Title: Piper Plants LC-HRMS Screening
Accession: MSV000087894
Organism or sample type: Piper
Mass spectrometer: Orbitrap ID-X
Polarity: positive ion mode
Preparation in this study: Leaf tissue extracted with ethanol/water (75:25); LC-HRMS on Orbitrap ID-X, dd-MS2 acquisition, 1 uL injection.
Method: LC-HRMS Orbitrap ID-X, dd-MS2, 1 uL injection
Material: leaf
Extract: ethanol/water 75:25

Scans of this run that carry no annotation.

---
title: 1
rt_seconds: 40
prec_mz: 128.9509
mz: [87.9933, 106.0040, 101.0252, 69.9827, 83.0144, 86.9925, 105.0031, 68.9819, 69.9337, 55.9343, 100.0242, 124.0146, 59.9984, 82.0135, 119.0359, 70.9416]
intensity: [100, 81, 35, 33, 31, 22, 17, 8, 7, 5, 4, 4, 3, 3, 3, 3]

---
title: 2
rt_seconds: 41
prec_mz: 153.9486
mz: [88.9901, 107.0007, 102.0217, 84.0111, 70.9795, 103.0252, 71.9400, 85.0145, 89.9935, 108.0043, 130.9819, 109.9585, 116.9661, 101.0251, 71.9829, 131.0200, 83.0145, 98.9555]
intensity: [100, 78, 43, 41, 31, 25, 22, 21, 17, 15, 10, 9, 7, 6, 6, 6, 5, 5]

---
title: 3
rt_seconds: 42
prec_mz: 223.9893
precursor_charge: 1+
mz: [190.9887, 162.9938, 134.9989, 116.9883, 172.9783, 144.9833, 218.9838, 98.9777, 153.0095, 200.9730, 126.9727, 154.9677, 86.9927, 68.9820, 105.0031, 190.9686, 191.0094, 219.0066]
intensity: [100, 97, 90, 70, 35, 33, 28, 19, 15, 9, 8, 6, 5, 5, 3, 2, 2, 2]

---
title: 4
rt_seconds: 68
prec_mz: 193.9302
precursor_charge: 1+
mz: [135.0448, 58.0654, 107.0497, 170.9153, 188.9256, 118.9549, 82.9336, 193.9297, 72.9373, 182.0996, 55.9345, 188.8566, 92.1142]
intensity: [100, 48, 26, 21, 14, 12, 10, 6, 5, 5, 5, 5, 4]

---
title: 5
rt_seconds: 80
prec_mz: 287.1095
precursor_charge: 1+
mz: [166.0323, 165.0787, 153.0368, 181.0325, 207.0478, 151.0212, 135.0445, 88.0394, 63.9505]
intensity: [100, 75, 15, 15, 14, 11, 8, 7, 5]

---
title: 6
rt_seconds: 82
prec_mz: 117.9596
mz: [58.0650, 59.0728, 76.9328, 59.9301, 94.9434]
intensity: [100, 57, 5, 2, 2]

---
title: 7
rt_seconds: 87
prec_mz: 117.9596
mz: [58.0650, 59.0728, 76.9328, 59.9301, 94.9434]
intensity: [100, 57, 5, 3, 2]

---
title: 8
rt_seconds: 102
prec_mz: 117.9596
mz: [58.0650, 59.0728, 76.9328, 59.9301, 94.9433]
intensity: [100, 58, 6, 3, 2]

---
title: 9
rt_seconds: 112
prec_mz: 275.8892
mz: [205.0509, 208.8846, 190.0273, 180.8895, 98.0606, 226.8963, 70.0651, 175.0399, 162.8782, 190.8738, 147.0444, 162.0320, 72.0487]
intensity: [100, 48, 47, 39, 35, 18, 15, 13, 13, 12, 10, 9, 5]

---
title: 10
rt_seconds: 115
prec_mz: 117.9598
mz: [58.0650, 59.0728, 76.9328, 94.9434, 59.9301]
intensity: [100, 60, 6, 3, 3]

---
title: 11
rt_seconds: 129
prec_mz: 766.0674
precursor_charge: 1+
mz: [147.0436, 285.9926, 259.9765, 275.9716, 245.9972, 272.9845, 295.9981, 277.9875, 157.9656, 260.9842, 119.0488, 219.9818, 218.9738, 173.9608, 191.9867]
intensity: [100, 28, 16, 11, 11, 10, 8, 7, 5, 4, 4, 3, 2, 2, 2]

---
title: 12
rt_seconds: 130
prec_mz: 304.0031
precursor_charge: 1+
mz: [147.0450, 119.0499, 208.8848, 180.8895, 130.9639, 157.9673, 190.8729, 226.8953, 129.1276, 210.1236]
intensity: [100, 24, 20, 10, 8, 7, 6, 5, 4, 4]

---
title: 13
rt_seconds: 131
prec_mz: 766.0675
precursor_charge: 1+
mz: [147.0440, 285.9933, 259.9769, 245.9976, 275.9726, 272.9848, 277.9879, 260.9843, 119.0491, 157.9659, 219.9830, 191.9868, 278.9949, 295.9975, 234.9688, 217.9504, 273.9914, 304.0025]
intensity: [100, 29, 17, 11, 11, 10, 9, 6, 5, 5, 5, 4, 4, 3, 3, 2, 2, 2]

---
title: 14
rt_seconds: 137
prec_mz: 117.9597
mz: [58.0650, 59.0728, 76.9328, 59.9301, 94.9435]
intensity: [100, 61, 5, 3, 2]

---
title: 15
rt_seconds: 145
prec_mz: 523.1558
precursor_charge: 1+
mz: [289.1190, 271.1085, 106.0286, 242.0809, 420.1289, 108.0444, 245.0713]
intensity: [100, 88, 63, 5, 5, 5, 4]

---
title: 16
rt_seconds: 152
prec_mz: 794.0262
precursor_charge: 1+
mz: [275.9718, 163.0387, 234.9688, 235.9767, 251.9714, 276.9797, 287.9722, 377.9815, 205.9658, 349.9871, 252.9803, 233.9618, 249.9564, 259.9764, 288.9795, 145.0283, 217.9662, 271.9766]
intensity: [100, 54, 25, 24, 23, 18, 15, 13, 11, 10, 9, 9, 8, 7, 6, 5, 5, 4]

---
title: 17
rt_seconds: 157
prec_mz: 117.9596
mz: [58.0650, 59.0728, 76.9328, 59.9301]
intensity: [100, 59, 5, 2]

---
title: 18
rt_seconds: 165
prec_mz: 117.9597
mz: [58.0650, 59.0728, 76.9328, 94.9434]
intensity: [100, 62, 4, 2]

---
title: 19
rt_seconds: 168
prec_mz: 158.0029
mz: [78.9969, 97.0075, 106.9920, 74.9374, 70.9417, 75.9353, 60.9864, 53.9390, 92.9480, 72.0807, 93.9458, 58.0651, 111.9678, 57.0697, 88.9520, 95.0851, 102.0908, 125.0029]
intensity: [100, 57, 18, 17, 14, 13, 11, 9, 6, 5, 5, 5, 4, 4, 4, 4, 4, 3]

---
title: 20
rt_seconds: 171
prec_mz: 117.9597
mz: [58.0650, 59.0728, 76.9328, 59.9301]
intensity: [100, 59, 5, 2]

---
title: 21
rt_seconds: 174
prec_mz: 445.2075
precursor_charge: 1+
mz: [247.1367, 229.1257, 85.0293, 265.1473, 201.1298, 187.1143, 97.0294, 183.1187, 69.0342, 173.0981, 159.1187, 177.0931, 127.0401, 211.1147, 157.1035, 145.1026, 173.1340, 219.1400]
intensity: [100, 87, 58, 58, 27, 25, 21, 20, 18, 15, 15, 13, 13, 13, 11, 10, 10, 9]

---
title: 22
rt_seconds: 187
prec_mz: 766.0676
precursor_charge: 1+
mz: [147.0441, 285.9934, 259.9770, 272.9856, 275.9724, 260.9851, 277.9879, 245.9978, 218.9748, 157.9663, 219.9821, 191.9870, 119.0490, 173.9617, 278.9956, 144.9585, 189.9559, 305.9689]
intensity: [100, 17, 16, 14, 13, 6, 5, 5, 5, 4, 4, 4, 3, 3, 3, 2, 2, 2]

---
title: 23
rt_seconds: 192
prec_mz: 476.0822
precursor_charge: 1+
mz: [163.0389, 124.0391, 147.0439, 145.0284, 106.0285, 133.0279, 135.0441, 316.0678, 91.0540, 107.0322, 134.0335, 147.9954, 105.0332]
intensity: [100, 21, 13, 8, 5, 5, 4, 3, 3, 3, 3, 3, 3]

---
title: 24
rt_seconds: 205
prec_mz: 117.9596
mz: [58.0650, 59.0728, 76.9328]
intensity: [100, 63, 4]

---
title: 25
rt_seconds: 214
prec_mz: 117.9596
mz: [58.0650, 59.0728, 76.9328]
intensity: [100, 61, 4]

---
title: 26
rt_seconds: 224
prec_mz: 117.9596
mz: [58.0649, 59.0728, 76.9328]
intensity: [100, 61, 4]

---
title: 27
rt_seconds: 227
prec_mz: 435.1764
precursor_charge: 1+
mz: [106.0286, 107.0319, 256.1167, 149.0234, 255.1131, 274.1265, 78.0338, 213.1109, 272.9551]
intensity: [100, 32, 29, 16, 14, 4, 3, 3, 2]

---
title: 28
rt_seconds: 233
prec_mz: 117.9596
mz: [58.0651, 59.0729, 76.9329]
intensity: [100, 59, 4]

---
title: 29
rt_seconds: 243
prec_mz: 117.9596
mz: [58.0654, 59.0732, 76.9333]
intensity: [100, 62, 3]

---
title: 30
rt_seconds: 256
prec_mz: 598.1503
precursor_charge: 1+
mz: [134.0726, 331.0488, 362.0566, 313.0388, 344.0474, 312.0566, 327.0439, 298.0416, 119.0604, 195.9814, 301.0276, 132.0570, 342.0284, 316.0515, 283.0175, 302.0346, 328.0518, 255.1134]
intensity: [100, 56, 41, 39, 29, 25, 25, 22, 15, 15, 14, 13, 13, 12, 11, 10, 10, 8]
